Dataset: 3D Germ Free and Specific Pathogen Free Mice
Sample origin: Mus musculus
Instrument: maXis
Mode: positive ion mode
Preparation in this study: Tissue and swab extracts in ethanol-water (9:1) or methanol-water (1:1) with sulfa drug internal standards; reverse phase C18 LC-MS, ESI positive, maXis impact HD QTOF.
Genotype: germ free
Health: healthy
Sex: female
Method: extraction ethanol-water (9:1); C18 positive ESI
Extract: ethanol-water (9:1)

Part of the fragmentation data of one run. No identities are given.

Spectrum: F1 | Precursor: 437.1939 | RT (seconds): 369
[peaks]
437.190 <10000> 304.123 <1066> 238.970 <758> 337.250 <758> 189.134 <735> 136.924 <723> 162.110 <711> 333.022 <711> 141.043 <699> 415.030 <687>
340.977 <652> 144.961 <640> 243.093 <604> 244.061 <604> 338.171 <604> 241.169 <580> 303.119 <580> 137.096 <545> 377.218 <533> 239.031 <521>
102.971 <486> 154.940 <474>
END

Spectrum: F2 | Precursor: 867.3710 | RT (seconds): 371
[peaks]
453.166 <10000> 454.168 <2300> 455.160 <1729> 437.199 <714> 457.272 <492> 438.184 <444> 483.350 <444> 676.854 <444> 672.814 <436> 755.147 <436>
345.222 <428> 590.021 <428> 549.174 <412> 520.853 <388> 328.985 <381> 662.592 <381> 667.277 <373> 367.167 <365> 706.995 <365> 140.070 <357>
438.231 <357> 686.120 <357>
END

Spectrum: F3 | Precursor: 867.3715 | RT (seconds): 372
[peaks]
453.166 <10000> 454.171 <3540> 455.169 <1329> 456.168 <595> 288.997 <564> 288.129 <541> 457.136 <533> 439.038 <526> 402.428 <495> 454.877 <495>
274.972 <448> 437.191 <448> 806.956 <448> 381.190 <433> 181.088 <425> 452.468 <425> 238.125 <417> 244.098 <410> 269.022 <410> 515.112 <410>
429.470 <402> 456.995 <402>
END

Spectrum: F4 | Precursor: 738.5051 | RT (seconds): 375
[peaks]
738.503 <10000> 233.085 <3738> 437.187 <3738> 667.042 <3411> 161.011 <3083> 102.057 <2945> 171.066 <2663> 172.993 <2663> 460.116 <2569> 362.948 <2524>
225.103 <2429> 496.037 <2383> 507.207 <2383> 234.182 <2336> 189.052 <2290> 437.225 <2290> 381.198 <2243> 477.104 <2243> 515.921 <2243> 345.167 <2196>
558.104 <2196> 736.457 <2150>
END

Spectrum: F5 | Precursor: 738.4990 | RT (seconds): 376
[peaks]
738.506 <10000> 437.190 <3419> 184.077 <2763> 496.262 <2400> 131.075 <2328> 344.122 <2218> 375.040 <2146> 292.934 <2109> 403.904 <2073> 497.109 <2073>
303.226 <2037> 401.049 <2037> 183.057 <1927> 315.014 <1891> 734.413 <1891> 440.168 <1854> 326.772 <1782> 580.844 <1782> 314.052 <1745> 485.170 <1745>
454.932 <1710> 478.959 <1710>
END

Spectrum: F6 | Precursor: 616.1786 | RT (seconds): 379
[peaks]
616.174 <10000> 557.167 <4358> 558.170 <2822> 518.280 <1652> 277.183 <1467> 172.110 <1331> 523.402 <1331> 433.194 <1307> 298.108 <1261> 393.167 <1261>
158.126 <1238> 426.144 <1238> 473.745 <1238> 192.845 <1216> 293.118 <1193> 97.104 <1169> 260.949 <1101> 300.826 <1101> 242.796 <1078> 330.874 <1055>
425.053 <1055> 483.828 <1055>
END

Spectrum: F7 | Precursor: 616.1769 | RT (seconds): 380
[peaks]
616.177 <10000> 557.163 <3977> 614.178 <2025> 558.167 <1109> 337.273 <798> 555.175 <742> 140.075 <587> 585.337 <587> 227.133 <559> 342.863 <541>
543.168 <532> 102.057 <522> 429.429 <522> 216.924 <504> 342.013 <477> 521.181 <477> 212.902 <468> 302.856 <458> 318.170 <458> 559.179 <458>
302.801 <449> 521.054 <440>
END

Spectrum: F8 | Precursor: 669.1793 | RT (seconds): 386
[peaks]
616.172 <10000> 617.182 <4558> 616.862 <1415> 616.250 <1296> 557.144 <1277> 615.169 <1277> 376.108 <1238> 543.219 <1179> 357.173 <1120> 615.187 <1120>
316.813 <1100> 653.344 <1100> 158.016 <1080> 617.104 <1061> 504.186 <1041> 305.012 <1022> 524.900 <1022> 576.216 <1022> 615.865 <1022> 229.151 <1002>
491.232 <1002> 487.714 <963>
END

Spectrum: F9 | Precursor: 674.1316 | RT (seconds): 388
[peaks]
616.174 <10000> 617.176 <3940> 521.148 <2605> 594.156 <2323> 656.152 <2122> 618.184 <1838> 657.165 <1677> 439.213 <1576> 614.175 <1495> 221.032 <1333>
423.255 <1313> 196.863 <1293> 311.212 <1293> 522.172 <1293> 634.186 <1232> 655.193 <1192> 462.267 <1152> 498.239 <1132> 616.254 <1132> 616.295 <1132>
656.191 <1132> 457.233 <1111>
END

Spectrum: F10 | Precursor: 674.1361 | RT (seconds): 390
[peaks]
616.177 <10000> 617.182 <4280> 657.170 <2529> 656.164 <2218> 337.101 <1543> 594.178 <1248> 211.226 <1230> 616.284 <1230> 522.136 <1213> 615.182 <1213>
521.144 <1179> 500.149 <1109> 498.191 <1092> 616.605 <1057> 634.193 <1040> 588.993 <1005> 613.179 <1005> 618.177 <1005> 427.084 <988> 580.154 <970>
263.146 <953> 622.242 <936>
END

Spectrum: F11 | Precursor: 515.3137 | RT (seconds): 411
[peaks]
459.246 <10000> 146.986 <2136> 104.107 <1554> 460.258 <1234> 458.059 <930> 99.989 <901> 133.088 <901> 245.106 <887> 161.028 <860> 86.092 <846>
314.267 <818> 371.193 <763> 372.213 <763> 420.724 <749> 451.138 <735> 143.027 <721> 513.454 <721> 422.136 <666> 481.395 <666> 289.140 <652>
321.123 <610> 432.388 <610>
END

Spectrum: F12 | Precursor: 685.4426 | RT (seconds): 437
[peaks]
365.204 <10000> 365.132 <7773> 366.207 <5195> 366.139 <1929> 343.224 <1732> 367.225 <1497> 273.027 <1437> 363.212 <1318> 311.149 <1260> 156.948 <1221>
554.250 <1221> 275.972 <1161> 368.410 <1142> 384.044 <1122> 367.127 <1102> 243.186 <1083> 353.198 <1063> 363.660 <1024> 199.092 <1004> 302.932 <964>
527.010 <964> 269.175 <945>
END

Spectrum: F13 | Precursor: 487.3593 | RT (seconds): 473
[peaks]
487.361 <10000> 371.170 <1565> 127.015 <1543> 233.137 <1370> 271.087 <1348> 176.063 <1239> 135.046 <1152> 161.071 <1152> 353.815 <1152> 103.046 <1130>
374.213 <1130> 95.090 <1108> 205.023 <1108> 425.193 <1108> 122.108 <1065> 408.199 <1022> 210.115 <956> 427.199 <913> 448.263 <891> 172.943 <870>
227.091 <870> 363.289 <848>
END

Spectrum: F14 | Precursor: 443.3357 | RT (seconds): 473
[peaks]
443.333 <10000> 184.081 <1143> 351.743 <1109> 107.085 <1075> 384.177 <1058> 200.132 <1024> 361.079 <1024> 165.092 <990> 112.082 <973> 385.170 <956>
82.958 <939> 99.000 <905> 311.198 <887> 150.131 <870> 355.271 <870> 258.910 <785> 419.172 <751> 377.238 <734> 297.206 <717> 357.278 <665>
339.269 <614> 399.229 <580>
END

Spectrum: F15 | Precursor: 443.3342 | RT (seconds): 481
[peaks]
443.333 <10000> 97.100 <1169> 213.088 <1152> 314.267 <1030> 341.208 <995> 343.183 <977> 139.985 <960> 183.043 <890> 425.213 <890> 380.934 <786>
120.008 <733> 238.116 <733> 245.137 <715> 361.298 <698> 346.365 <611> 204.119 <593> 161.094 <576> 332.101 <576> 232.151 <558> 377.184 <558>
END

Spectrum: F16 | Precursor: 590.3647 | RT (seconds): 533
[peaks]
590.365 <10000> 280.154 <5254> 418.222 <2646> 235.154 <1726> 359.226 <1627> 283.117 <1569> 310.318 <1569> 530.337 <1530> 570.356 <1392> 477.247 <1353>
414.253 <1313> 447.505 <1216> 531.416 <1196> 177.116 <1177> 262.143 <1157> 135.009 <1137> 207.063 <1137> 346.220 <1137> 216.144 <1118> 150.128 <1098>
191.167 <1098> 245.132 <1098>
END

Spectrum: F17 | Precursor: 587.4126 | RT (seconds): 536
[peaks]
587.413 <10000> 421.253 <4517> 262.146 <2163> 317.200 <2145> 573.394 <1670> 322.172 <1366> 234.154 <1348> 244.148 <1310> 280.157 <1252> 363.314 <1234>
218.986 <1215> 471.294 <1157> 371.154 <1119> 164.918 <1100> 223.097 <1063> 313.263 <1044> 220.135 <1006> 284.255 <1006> 528.347 <1006> 273.148 <987>
455.328 <987> 207.137 <968>
END

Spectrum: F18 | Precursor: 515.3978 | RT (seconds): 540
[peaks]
205.122 <10000> 513.314 <8508> 405.233 <7083> 303.168 <6214> 226.133 <5530> 219.176 <5031> 107.051 <4907> 257.310 <4722> 132.108 <4660> 194.081 <4537>
95.088 <4285> 149.061 <4285> 133.069 <4223> 247.104 <4223> 119.019 <4038> 163.111 <3850> 195.877 <3850> 240.848 <3850> 221.086 <3789> 275.167 <3727>
513.585 <3665> 213.099 <3603>
END

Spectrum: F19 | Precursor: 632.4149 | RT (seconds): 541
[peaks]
632.411 <10000> 461.275 <3254> 460.257 <2874> 301.206 <2277> 572.392 <2064> 251.094 <2000> 520.289 <1787> 521.293 <1553> 348.138 <1511> 111.066 <1489>
323.246 <1489> 127.116 <1383> 353.250 <1320> 541.404 <1298> 231.120 <1277> 190.105 <1255> 325.179 <1255> 222.086 <1234> 520.352 <1234> 575.359 <1234>
290.139 <1213> 521.310 <1213>
END

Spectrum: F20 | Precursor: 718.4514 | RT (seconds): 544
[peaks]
718.447 <10000> 184.070 <3008> 658.428 <2566> 575.511 <2168> 659.441 <2146> 377.236 <1615> 658.145 <1527> 371.216 <1504> 437.242 <1504> 306.204 <1460>
663.382 <1460> 434.233 <1438> 158.113 <1416> 486.283 <1416> 157.103 <1372> 371.090 <1372> 268.211 <1350> 140.070 <1327> 329.112 <1327> 593.310 <1327>
261.167 <1305> 391.297 <1305>
END

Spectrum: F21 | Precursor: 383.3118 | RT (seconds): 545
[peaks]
383.311 <10000> 324.326 <1530> 97.102 <1381> 132.053 <1381> 159.965 <1288> 145.035 <1231> 108.090 <1213> 121.099 <1063> 247.116 <1045> 367.250 <1026>
209.191 <952> 191.000 <933> 215.030 <933> 338.796 <914> 111.118 <877> 162.951 <877> 220.214 <728> 225.144 <728> 265.184 <728> 160.063 <709>
325.325 <690> 338.298 <653>
END

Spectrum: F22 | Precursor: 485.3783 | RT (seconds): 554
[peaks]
485.384 <10000> 97.106 <1967> 102.089 <1746> 247.042 <1663> 251.215 <1663> 110.068 <1552> 397.264 <1523> 418.215 <1357> 282.311 <1329> 313.333 <1246>
185.093 <1219> 257.929 <1219> 222.056 <1136> 274.089 <1136> 282.141 <1108> 483.387 <1108> 86.070 <1053> 270.226 <1053> 217.198 <1025> 392.815 <1025>
482.350 <969> 258.862 <942>
END

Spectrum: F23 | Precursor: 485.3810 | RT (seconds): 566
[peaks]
485.380 <10000> 300.277 <1120> 201.111 <888> 184.887 <833> 255.229 <833> 312.299 <792> 177.053 <765> 197.083 <738> 437.312 <724> 226.079 <710>
149.061 <683> 377.203 <642> 148.089 <629> 132.103 <615> 280.954 <601> 350.092 <587> 401.220 <587> 458.344 <587> 145.100 <574> 155.881 <574>
345.211 <560> 93.073 <547>
END

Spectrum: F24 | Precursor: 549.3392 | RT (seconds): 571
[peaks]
549.341 <10000> 185.082 <8013> 167.071 <7568> 183.065 <6494> 139.078 <5605> 437.215 <4136> 491.331 <3855> 123.078 <3389> 379.212 <3179> 489.329 <2781>
184.068 <2360> 184.893 <2267> 137.058 <2196> 492.339 <2009> 89.934 <1940> 349.194 <1846> 91.055 <1776> 546.421 <1753> 298.819 <1729> 281.171 <1705>
178.054 <1565> 165.085 <1542>
END

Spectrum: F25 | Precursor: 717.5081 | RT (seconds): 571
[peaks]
186.122 <10000> 117.093 <6030> 175.135 <5049> 184.075 <4756> 551.359 <4363> 291.216 <4314> 528.920 <4070> 654.450 <3970> 200.118 <3726> 235.161 <3481>
332.236 <3481> 658.429 <3430> 135.009 <3381> 87.045 <3284> 524.336 <3137> 582.389 <3088> 220.891 <2991> 273.192 <2942> 302.203 <2942> 697.326 <2942>
157.083 <2893> 157.103 <2893>
END

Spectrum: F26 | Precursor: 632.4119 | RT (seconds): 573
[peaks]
632.413 <10000> 87.048 <2842> 572.397 <2644> 293.169 <2325> 262.139 <2167> 630.405 <1929> 460.263 <1749> 266.139 <1730> 221.119 <1490> 452.308 <1451>
243.301 <1411> 306.180 <1411> 170.965 <1332> 325.159 <1293> 308.152 <1252> 550.606 <1252> 305.099 <1232> 208.146 <1213> 433.248 <1213> 249.903 <1193>
300.812 <1133> 327.121 <1133>
END

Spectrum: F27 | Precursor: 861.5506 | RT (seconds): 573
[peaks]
471.237 <10000> 415.175 <7012> 527.299 <4924> 581.235 <4192> 416.177 <3384> 563.223 <3293> 637.291 <3262> 528.308 <2241> 638.298 <1906> 694.371 <1875>
582.237 <1814> 472.244 <1616> 619.291 <1478> 259.166 <1342> 564.230 <1342> 693.356 <1342> 529.301 <1326> 731.423 <1189> 733.422 <1158> 473.254 <1113>
583.364 <1113> 636.168 <1082>
END

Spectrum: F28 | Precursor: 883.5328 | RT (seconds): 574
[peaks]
883.535 <10000> 305.984 <2527> 552.368 <2103> 528.298 <1768> 109.099 <1588> 677.350 <1454> 546.407 <1432> 314.253 <1410> 600.961 <1410> 506.792 <1387>
413.211 <1343> 693.358 <1343> 788.475 <1343> 413.300 <1320> 583.272 <1320> 710.426 <1298> 205.123 <1276> 415.177 <1276> 402.935 <1252> 405.713 <1252>
494.794 <1230> 533.722 <1230>
END

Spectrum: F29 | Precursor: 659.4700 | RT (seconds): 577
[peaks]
659.471 <10000> 442.277 <2783> 551.326 <2059> 616.157 <1832> 88.083 <1787> 607.388 <1652> 146.057 <1606> 312.150 <1583> 137.057 <1561> 167.832 <1471>
248.131 <1403> 132.101 <1381> 251.099 <1381> 447.271 <1381> 93.071 <1357> 368.224 <1335> 87.043 <1289> 107.973 <1289> 211.166 <1289> 331.168 <1289>
495.269 <1289> 439.202 <1245>
END

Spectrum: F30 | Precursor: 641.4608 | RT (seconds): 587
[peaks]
280.153 <10000> 477.319 <8584> 298.164 <6074> 278.138 <5942> 262.145 <5176> 478.322 <4414> 639.428 <4277> 586.407 <3870> 260.129 <3787> 216.138 <3652>
474.284 <3516> 340.175 <3132> 235.145 <2671> 234.147 <2615> 410.293 <2098> 302.207 <2070> 244.132 <2043> 365.192 <2017> 408.267 <1962> 534.309 <1962>
281.155 <1935> 253.149 <1908>
END

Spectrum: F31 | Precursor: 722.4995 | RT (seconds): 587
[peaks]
685.434 <10000> 551.327 <2297> 663.453 <2125> 184.075 <2040> 607.393 <1454> 495.259 <1351> 608.395 <1273> 686.434 <1239> 254.134 <671> 392.296 <663>
137.103 <620> 158.961 <585> 664.454 <585> 304.158 <576> 306.256 <559> 665.478 <551> 352.932 <542> 369.177 <542> 602.603 <542> 553.403 <533>
642.449 <533> 266.283 <525>
END

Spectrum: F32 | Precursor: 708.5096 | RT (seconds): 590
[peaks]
551.325 <10000> 663.453 <9790> 607.392 <9565> 664.461 <4619> 184.074 <4307> 495.267 <4219> 608.395 <3323> 552.327 <3220> 665.460 <2072> 496.272 <2057>
185.081 <1534> 706.534 <1431> 687.457 <1416> 705.476 <1296> 361.215 <1177> 439.203 <1177> 647.756 <1133> 553.324 <1058> 295.286 <1028> 435.331 <1028>
607.512 <1013> 306.174 <939>
END

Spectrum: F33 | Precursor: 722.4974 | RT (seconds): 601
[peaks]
685.435 <10000> 551.325 <1368> 607.390 <1335> 663.452 <1273> 686.439 <1131> 495.264 <909> 664.454 <712> 608.394 <635> 665.460 <565> 496.270 <504>
552.333 <298> 184.074 <286> 703.439 <242> 609.398 <232> 685.317 <214> 344.195 <200> 239.053 <186> 553.332 <181> 685.148 <175> 363.160 <155>
683.016 <147> 684.862 <147>
END

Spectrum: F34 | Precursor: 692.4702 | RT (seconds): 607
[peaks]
692.467 <10000> 689.522 <5186> 190.903 <4607> 87.046 <3682> 632.448 <3286> 633.450 <3240> 610.472 <3079> 690.528 <2754> 170.090 <1945> 689.438 <1921>
80.948 <1875> 85.068 <1759> 184.888 <1759> 218.194 <1689> 689.673 <1689> 185.115 <1573> 207.992 <1528> 498.419 <1459> 266.148 <1436> 300.802 <1436>
256.158 <1412> 356.164 <1412>
END

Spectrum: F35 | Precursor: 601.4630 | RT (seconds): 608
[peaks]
601.463 <10000> 117.120 <629> 350.338 <603> 128.953 <586> 210.213 <569> 398.755 <569> 545.988 <544> 234.118 <527> 239.243 <527> 411.450 <518>
184.887 <510> 431.313 <510> 310.970 <501> 209.159 <484> 376.338 <484> 101.073 <450> 518.732 <450> 249.130 <442> 213.009 <433> 539.467 <433>
224.072 <425> 330.946 <425>
END

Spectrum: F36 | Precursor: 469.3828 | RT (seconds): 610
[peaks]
469.384 <10000> 351.394 <801> 287.019 <779> 367.718 <768> 81.952 <671> 191.172 <671> 125.102 <638> 213.110 <617> 413.087 <617> 159.064 <606>
271.082 <574> 433.237 <563> 422.481 <552> 133.089 <519> 298.268 <519> 467.559 <519> 357.149 <498> 391.346 <487> 447.453 <487> 207.137 <476>
393.232 <476> 185.098 <465>
END

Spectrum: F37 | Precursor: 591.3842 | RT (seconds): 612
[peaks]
591.384 <10000> 310.309 <3071> 481.281 <2590> 479.266 <2388> 229.071 <2241> 213.073 <2212> 211.058 <2067> 531.371 <2009> 589.435 <1631> 193.048 <1616>
175.039 <1514> 285.134 <1499> 94.078 <1324> 480.275 <1310> 419.234 <1194> 311.313 <1165> 312.300 <1005> 137.058 <990> 479.328 <946> 124.090 <931>
421.275 <903> 272.978 <888>
END

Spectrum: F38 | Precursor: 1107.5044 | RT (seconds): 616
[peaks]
940.596 <10000> 939.591 <7852> 939.707 <2035> 941.594 <1747> 418.691 <1421> 251.117 <1267> 710.917 <1248> 938.594 <1209> 173.081 <1171> 887.853 <1171>
939.828 <1152> 441.202 <1132> 677.354 <1132> 943.701 <1132> 250.129 <1094> 441.294 <1094> 115.075 <1056> 875.046 <1036> 377.199 <998> 431.135 <998>
928.684 <998> 245.192 <979>
END

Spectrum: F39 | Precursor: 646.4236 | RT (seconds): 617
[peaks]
646.425 <10000> 643.488 <2198> 643.947 <2198> 242.280 <2091> 338.877 <2064> 195.149 <2010> 308.842 <2010> 145.011 <1903> 211.087 <1849> 283.137 <1849>
117.093 <1823> 591.375 <1796> 138.906 <1743> 233.174 <1743> 312.198 <1743> 590.354 <1743> 203.137 <1716> 428.185 <1716> 126.894 <1689> 206.138 <1689>
349.301 <1689> 195.104 <1663>
END

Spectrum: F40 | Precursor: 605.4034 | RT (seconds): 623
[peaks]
605.401 <10000> 603.408 <3821> 225.078 <2103> 490.310 <1611> 602.435 <1584> 308.155 <1519> 197.082 <1505> 493.276 <1505> 87.046 <1105> 135.014 <1012>
222.866 <1012> 322.168 <985> 547.379 <985> 205.137 <972> 233.116 <959> 363.282 <945> 123.083 <919> 134.036 <906> 404.313 <906> 409.304 <906>
433.262 <906> 545.387 <906>
END

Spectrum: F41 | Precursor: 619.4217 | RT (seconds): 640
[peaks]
619.418 <10000> 616.595 <2668> 507.299 <2585> 616.459 <2360> 559.519 <2303> 617.407 <2163> 560.522 <2107> 280.122 <1882> 284.816 <1854> 398.800 <1798>
284.977 <1686> 111.118 <1658> 562.396 <1630> 130.010 <1602> 242.874 <1602> 429.117 <1602> 190.902 <1573> 254.865 <1573> 400.728 <1573> 273.906 <1545>
281.295 <1517> 140.068 <1489>
END

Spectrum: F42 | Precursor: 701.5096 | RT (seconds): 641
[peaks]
701.509 <10000> 347.210 <1272> 184.078 <1144> 244.102 <1133> 698.462 <1064> 253.113 <867> 402.725 <844> 233.177 <833> 675.940 <809> 359.028 <798>
209.083 <786> 264.187 <786> 259.007 <751> 332.193 <740> 283.838 <717> 515.331 <705> 256.053 <693> 287.197 <693> 593.345 <693> 89.061 <682>
625.614 <682> 447.393 <671>
END

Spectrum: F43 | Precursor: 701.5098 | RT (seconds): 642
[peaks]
701.507 <10000> 698.946 <4470> 589.390 <2172> 459.322 <1935> 699.583 <1733> 698.461 <1697> 157.123 <1533> 184.079 <1497> 135.123 <1405> 415.295 <1332>
235.163 <1277> 369.266 <1277> 699.479 <1259> 633.980 <1241> 372.244 <1223> 394.166 <1168> 379.369 <1150> 160.107 <1132> 119.093 <1113> 381.137 <1095>
318.174 <1077> 249.178 <1058>
END

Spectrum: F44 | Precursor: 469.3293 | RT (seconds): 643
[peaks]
469.331 <10000> 184.067 <8315> 329.163 <7349> 333.251 <7349> 467.261 <7349> 140.905 <7227> 415.178 <7227> 304.156 <7109> 411.202 <7109> 117.987 <6504>
137.131 <6504> 286.220 <6504> 149.068 <6387> 467.807 <6387> 266.846 <6265> 162.052 <6143> 184.980 <6143> 425.263 <6143> 242.289 <6025> 295.144 <6025>
107.970 <5903> 466.431 <5781>
END

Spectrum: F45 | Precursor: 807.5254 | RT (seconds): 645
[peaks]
807.522 <10000> 805.508 <2512> 803.682 <1877> 273.199 <1854> 744.504 <1805> 188.992 <1757> 805.690 <1732> 271.192 <1683> 95.086 <1610> 307.180 <1610>
705.620 <1610> 804.542 <1586> 115.076 <1561> 419.226 <1561> 585.926 <1561> 663.502 <1561> 678.475 <1561> 226.110 <1537> 257.181 <1537> 295.107 <1488>
284.827 <1464> 362.147 <1464>
END

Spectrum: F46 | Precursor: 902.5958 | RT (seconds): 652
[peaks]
902.596 <10000> 900.592 <3069> 301.143 <2074> 177.116 <1847> 361.151 <1790> 337.232 <1761> 633.893 <1761> 815.807 <1733> 371.161 <1704> 597.354 <1704>
242.941 <1676> 423.198 <1676> 226.947 <1620> 620.299 <1620> 355.132 <1591> 720.496 <1591> 737.628 <1591> 594.322 <1562> 551.404 <1534> 815.518 <1534>
840.635 <1534> 886.966 <1534>
END

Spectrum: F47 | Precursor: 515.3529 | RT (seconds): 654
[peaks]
515.352 <10000> 256.259 <1511> 172.122 <1454> 312.203 <1299> 349.102 <1260> 205.045 <1240> 213.107 <1240> 471.409 <1202> 178.141 <1163> 161.025 <1143>
102.089 <1124> 338.725 <1124> 428.311 <1124> 301.210 <1027> 140.958 <1008> 205.128 <1008> 304.795 <1008> 513.415 <1008> 353.813 <988> 105.922 <950>
164.925 <950> 371.172 <950>
END

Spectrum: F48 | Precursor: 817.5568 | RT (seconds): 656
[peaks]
815.034 <10000> 814.540 <6909> 815.546 <6206> 817.559 <6123> 569.355 <2563> 816.033 <1823> 229.135 <1631> 779.007 <1610> 791.552 <1610> 815.169 <1610>
754.502 <1526> 710.133 <1462> 775.444 <1440> 588.542 <1420> 320.147 <1398> 580.403 <1398> 196.868 <1356> 204.068 <1356> 140.068 <1313> 200.123 <1313>
649.400 <1313> 283.197 <1271>
END

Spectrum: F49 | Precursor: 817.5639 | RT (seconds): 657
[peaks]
815.536 <10000> 815.040 <8183> 817.563 <7572> 814.530 <4905> 816.052 <4853> 184.072 <3440> 227.205 <2106> 228.823 <2079> 733.461 <1946> 205.100 <1840>
356.219 <1812> 756.544 <1786> 418.980 <1759> 140.063 <1706> 233.194 <1706> 761.539 <1706> 211.003 <1654> 596.922 <1654> 481.247 <1626> 203.135 <1600>
265.110 <1573> 423.276 <1573>
END

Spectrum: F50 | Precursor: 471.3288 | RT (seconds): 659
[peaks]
471.327 <10000> 469.388 <2046> 223.064 <1874> 242.842 <1874> 307.234 <1844> 338.178 <1758> 98.917 <1729> 56.001 <1700> 220.997 <1643> 177.169 <1556>
132.986 <1527> 184.887 <1527> 135.002 <1499> 120.987 <1470> 201.864 <1440> 232.897 <1383> 251.085 <1383> 336.805 <1355> 451.289 <1355> 221.112 <1326>
247.001 <1326> 263.094 <1326>
END

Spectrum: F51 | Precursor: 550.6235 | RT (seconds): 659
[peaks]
550.627 <10000> 216.920 <1232> 313.171 <1085> 226.949 <1031> 548.555 <977> 107.968 <964> 286.912 <910> 506.070 <897> 144.072 <884> 166.092 <884>
185.160 <844> 367.936 <844> 266.166 <830> 484.373 <817> 243.133 <803> 287.998 <803> 90.973 <776> 278.172 <776> 483.359 <763> 421.225 <736>
190.023 <723> 269.152 <723>
END

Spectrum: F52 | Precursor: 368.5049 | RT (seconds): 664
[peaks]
324.392 <10000> 254.177 <6084> 254.808 <4197> 338.881 <4126> 183.225 <4055> 252.134 <3916> 325.403 <3777> 279.215 <3706> 184.209 <3428> 227.191 <3428>
317.848 <3357> 329.320 <3147> 219.779 <3076> 293.226 <2866> 308.358 <2798> 325.242 <2798> 119.110 <2588> 349.403 <2307> 366.295 <1958> 160.000 <1678>
END

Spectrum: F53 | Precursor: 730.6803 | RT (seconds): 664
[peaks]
730.684 <10000> 184.113 <4253> 157.156 <2778> 686.587 <2012> 728.660 <1840> 561.465 <1705> 313.250 <1494> 457.422 <1456> 727.674 <1399> 582.505 <1360>
220.168 <1302> 340.280 <1302> 618.549 <1302> 618.468 <1245> 453.286 <1226> 365.797 <1207> 469.418 <1207> 434.310 <1188> 228.028 <1169> 196.111 <1149>
273.277 <1130> 374.221 <1130>
END

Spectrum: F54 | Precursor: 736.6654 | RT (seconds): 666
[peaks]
733.651 <10000> 734.659 <7439> 736.661 <6838> 184.114 <4538> 734.147 <2613> 200.167 <2500> 239.147 <2328> 257.162 <2097> 175.116 <2069> 269.156 <2069>
391.343 <2039> 423.864 <1982> 223.148 <1896> 505.346 <1896> 206.924 <1867> 717.823 <1867> 281.156 <1839> 190.940 <1810> 229.186 <1810> 371.244 <1781>
726.912 <1781> 451.376 <1752>
END

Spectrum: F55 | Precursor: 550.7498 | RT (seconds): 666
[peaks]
313.251 <10000> 550.745 <2732> 263.250 <1118> 163.188 <766> 284.872 <673> 312.235 <673> 315.249 <662> 218.972 <652> 548.350 <642> 483.464 <632>
214.111 <611> 282.230 <600> 190.946 <590> 371.236 <590> 193.164 <569> 323.285 <569> 160.006 <549> 363.217 <549> 375.415 <549> 449.503 <528>
455.241 <528> 515.425 <528>
END

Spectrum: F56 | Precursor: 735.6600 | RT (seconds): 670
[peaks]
735.661 <10000> 239.145 <4333> 184.114 <3569> 733.643 <3035> 257.158 <1736> 194.128 <1299> 731.691 <1103> 240.148 <1081> 733.712 <1081> 238.982 <961>
733.578 <961> 569.501 <950> 279.149 <939> 733.787 <939> 603.550 <895> 673.606 <895> 177.052 <840> 294.245 <786> 175.110 <764> 62.052 <753>
101.118 <753> 112.030 <753>
END

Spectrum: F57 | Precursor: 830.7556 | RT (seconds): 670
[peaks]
830.757 <10000> 828.742 <2072> 203.172 <1090> 771.715 <1066> 87.064 <946> 190.949 <910> 456.403 <898> 551.501 <862> 770.708 <862> 330.925 <839>
335.244 <790> 234.936 <778> 311.178 <767> 207.168 <754> 384.299 <754> 473.493 <743> 705.607 <743> 377.382 <731> 415.178 <731> 519.399 <731>
400.289 <718> 544.859 <718>
END

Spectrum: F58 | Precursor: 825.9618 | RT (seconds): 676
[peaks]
825.961 <10000> 477.528 <8745> 464.512 <6934> 334.318 <5928> 352.327 <5527> 339.250 <4272> 453.544 <3818> 823.890 <3669> 381.389 <3567> 823.955 <3518>
219.201 <3418> 554.663 <3315> 480.546 <3267> 316.298 <3115> 732.573 <3115> 184.156 <3066> 190.988 <3066> 217.022 <3066> 432.408 <3066> 468.498 <3066>
389.381 <3015> 399.440 <2964>
END

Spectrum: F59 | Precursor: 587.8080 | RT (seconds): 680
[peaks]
587.807 <10000> 217.011 <1741> 184.968 <1562> 356.305 <1339> 190.900 <1071> 413.458 <1042> 585.638 <1042> 117.151 <1027> 437.996 <1027> 171.154 <1012>
384.304 <908> 521.398 <893> 267.291 <863> 339.203 <863> 533.402 <863> 585.786 <863> 159.029 <848> 527.253 <833> 302.226 <804> 399.457 <804>
188.032 <789> 494.531 <789>
END

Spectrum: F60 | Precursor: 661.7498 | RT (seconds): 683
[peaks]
661.752 <10000> 549.569 <5435> 477.512 <2620> 489.526 <2344> 165.128 <1671> 311.743 <1671> 603.709 <1671> 370.301 <1646> 406.349 <1646> 259.288 <1621>
315.324 <1621> 420.441 <1595> 383.303 <1547> 364.235 <1447> 467.166 <1447> 80.983 <1421> 201.038 <1421> 255.019 <1421> 153.158 <1396> 377.444 <1396>
602.801 <1396> 155.173 <1372>
END

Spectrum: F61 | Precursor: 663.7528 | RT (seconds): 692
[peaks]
661.747 <10000> 663.760 <5679> 301.333 <2483> 603.720 <2195> 549.570 <2040> 225.173 <1996> 495.465 <1863> 303.296 <1708> 493.276 <1685> 109.147 <1641>
234.297 <1641> 540.085 <1530> 437.452 <1508> 123.166 <1486> 583.298 <1464> 602.706 <1464> 542.778 <1353> 265.259 <1331> 177.184 <1309> 313.340 <1263>
364.099 <1263> 660.776 <1263>
END

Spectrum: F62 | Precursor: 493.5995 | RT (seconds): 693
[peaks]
493.600 <10000> 381.426 <5293> 269.253 <3203> 382.427 <2013> 383.431 <1417> 336.955 <784> 91.017 <765> 184.970 <690> 338.968 <662> 270.261 <652>
181.118 <614> 164.112 <586> 191.003 <586> 158.094 <539> 224.232 <529> 330.974 <529> 383.236 <520> 407.038 <520> 195.189 <510> 229.897 <501>
143.176 <492> 223.224 <492>
END

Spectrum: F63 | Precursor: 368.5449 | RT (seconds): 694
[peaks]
49.955 <10000> 184.948 <10000> 141.031 <9365> 207.907 <8569> 129.002 <8252> 320.704 <7935> 185.232 <7778> 159.023 <7461> 272.128 <7461> 63.934 <7300>
95.117 <7144> 231.177 <6982> 307.244 <6665> 365.818 <6348> 185.043 <4919> 247.173 <4919> 346.963 <4602>
END
